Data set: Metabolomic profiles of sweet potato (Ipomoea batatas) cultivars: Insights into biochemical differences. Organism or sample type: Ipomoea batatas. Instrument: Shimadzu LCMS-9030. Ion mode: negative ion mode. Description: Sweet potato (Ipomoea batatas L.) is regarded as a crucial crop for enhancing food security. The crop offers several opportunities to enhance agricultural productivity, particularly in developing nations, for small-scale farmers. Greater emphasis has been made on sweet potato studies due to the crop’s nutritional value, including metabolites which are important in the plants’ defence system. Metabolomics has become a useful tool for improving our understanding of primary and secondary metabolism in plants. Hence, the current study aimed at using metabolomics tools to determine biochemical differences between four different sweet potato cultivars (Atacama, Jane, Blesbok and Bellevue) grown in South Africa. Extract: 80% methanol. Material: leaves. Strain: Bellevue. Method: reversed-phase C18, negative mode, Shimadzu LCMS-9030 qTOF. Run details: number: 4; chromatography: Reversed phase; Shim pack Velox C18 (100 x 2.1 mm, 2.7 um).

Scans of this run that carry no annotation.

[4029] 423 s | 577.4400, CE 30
#MZ|RelativeIntensity
125.024|6
134.975|4
148.991|8
152.986|14
164.986|35
206.996|11
225.008|100
277.216|12
299.044|30

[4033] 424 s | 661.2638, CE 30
#MZ|RelativeIntensity
152.995|17
277.217|22
315.048|12
372.861|8
577.265|5
577.281|4
593.276|100

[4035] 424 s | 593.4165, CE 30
#MZ|RelativeIntensity
152.995|43
223.003|3
241.012|50
277.217|100
277.324|3
315.049|32
413.211|10

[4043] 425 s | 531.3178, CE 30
#MZ|RelativeIntensity
178.886|16
249.061|15
281.250|100
531.320|14

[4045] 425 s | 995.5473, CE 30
#MZ|RelativeIntensity
187.132|24
533.299|20
735.381|58
905.512|100

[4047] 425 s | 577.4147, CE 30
#MZ|RelativeIntensity
122.975|4
125.024|10
148.991|7
152.986|14
164.986|31
206.998|14
225.008|100
277.218|18
299.045|29
409.298|5
577.412|12

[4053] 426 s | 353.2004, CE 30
#MZ|RelativeIntensity
353.201|100

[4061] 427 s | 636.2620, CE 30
#MZ|RelativeIntensity
116.928|100

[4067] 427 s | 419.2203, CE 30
#MZ|RelativeIntensity
251.126|11
251.202|100

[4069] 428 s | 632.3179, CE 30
#MZ|RelativeIntensity
112.985|100

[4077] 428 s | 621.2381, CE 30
#MZ|RelativeIntensity
486.202|28
489.226|27
501.234|100
527.208|27
545.221|56
553.269|87

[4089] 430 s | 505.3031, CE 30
#MZ|RelativeIntensity
152.995|17
255.232|36
277.217|100
280.236|7

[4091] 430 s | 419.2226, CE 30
#MZ|RelativeIntensity
126.777|5
251.201|100

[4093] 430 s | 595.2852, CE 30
#MZ|RelativeIntensity
152.996|71
241.013|71
279.226|81
595.292|100

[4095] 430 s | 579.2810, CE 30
#MZ|RelativeIntensity
152.987|2
164.987|3
206.997|2
225.007|13
351.945|1
411.307|3
518.239|2
579.281|100

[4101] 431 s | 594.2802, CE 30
#MZ|RelativeIntensity
152.996|45
241.011|59
277.219|39
278.220|90
315.048|28
343.940|9
594.279|100

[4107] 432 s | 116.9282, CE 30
#MZ|RelativeIntensity
100.926|100

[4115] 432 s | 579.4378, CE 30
#MZ|RelativeIntensity
125.023|9
134.975|6
148.991|8
152.986|15
164.986|24
182.997|6
206.997|8
225.008|100
225.095|4
243.019|10
279.233|13
299.043|25
579.430|13

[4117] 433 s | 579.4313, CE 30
#MZ|RelativeIntensity
125.024|8
134.975|4
148.991|5
152.986|10
164.987|23
182.998|6
206.996|11
225.007|100
225.102|4
243.020|8
279.234|16
299.044|23
579.431|12

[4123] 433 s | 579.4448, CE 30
#MZ|RelativeIntensity
122.975|4
125.024|6
134.976|4
148.991|5
152.986|10
164.986|23
182.996|5
206.997|11
225.007|100
225.095|4
243.018|11
279.234|14
299.044|22
579.446|20

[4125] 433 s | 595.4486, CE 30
#MZ|RelativeIntensity
152.995|100
171.007|4
223.002|14
241.012|37
259.023|3
279.233|90
315.049|36
333.059|3

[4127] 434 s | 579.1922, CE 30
#MZ|RelativeIntensity
125.024|6
134.975|4
148.992|8
152.987|12
164.986|22
182.996|5
206.997|11
225.007|100
243.019|11
279.233|15
299.044|24

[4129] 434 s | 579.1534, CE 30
#MZ|RelativeIntensity
125.024|7
148.991|6
152.986|10
164.986|24
182.996|5
206.997|12
225.008|100
225.100|6
243.018|12
279.233|15
299.044|21

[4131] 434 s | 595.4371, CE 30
#MZ|RelativeIntensity
152.996|100
153.065|3
171.007|3
223.001|16
241.012|35
259.023|3
279.233|96
279.337|3
315.049|35
333.060|2

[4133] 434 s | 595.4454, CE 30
#MZ|RelativeIntensity
152.995|100
171.007|3
223.001|18
241.012|40
259.022|4
279.233|97
279.339|5
315.049|40
333.059|2
595.452|2

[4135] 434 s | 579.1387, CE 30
#MZ|RelativeIntensity
125.024|7
148.992|6
152.986|10
164.986|21
182.997|5
206.997|12
225.008|100
243.018|9
279.233|15
299.044|21
579.134|11

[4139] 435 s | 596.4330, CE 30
#MZ|RelativeIntensity
152.996|100
153.073|6
153.998|11
171.007|4
223.001|17
224.005|5
241.012|48
242.016|11
259.022|4
279.233|41
280.236|86
315.049|42
316.052|21
333.059|2

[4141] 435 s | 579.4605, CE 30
#MZ|RelativeIntensity
122.976|4
125.024|9
148.991|8
152.986|11
164.986|23
206.997|10
225.008|100
243.018|10
279.233|14
299.044|27

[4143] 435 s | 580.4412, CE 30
#MZ|RelativeIntensity
125.023|14
148.990|8
152.986|15
164.986|27
206.997|9
208.001|7
225.008|100
226.010|35
243.018|12
279.235|7
280.237|19
299.046|14
300.049|14
580.448|18

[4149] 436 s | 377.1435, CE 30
#MZ|RelativeIntensity
100.933|25
116.928|100
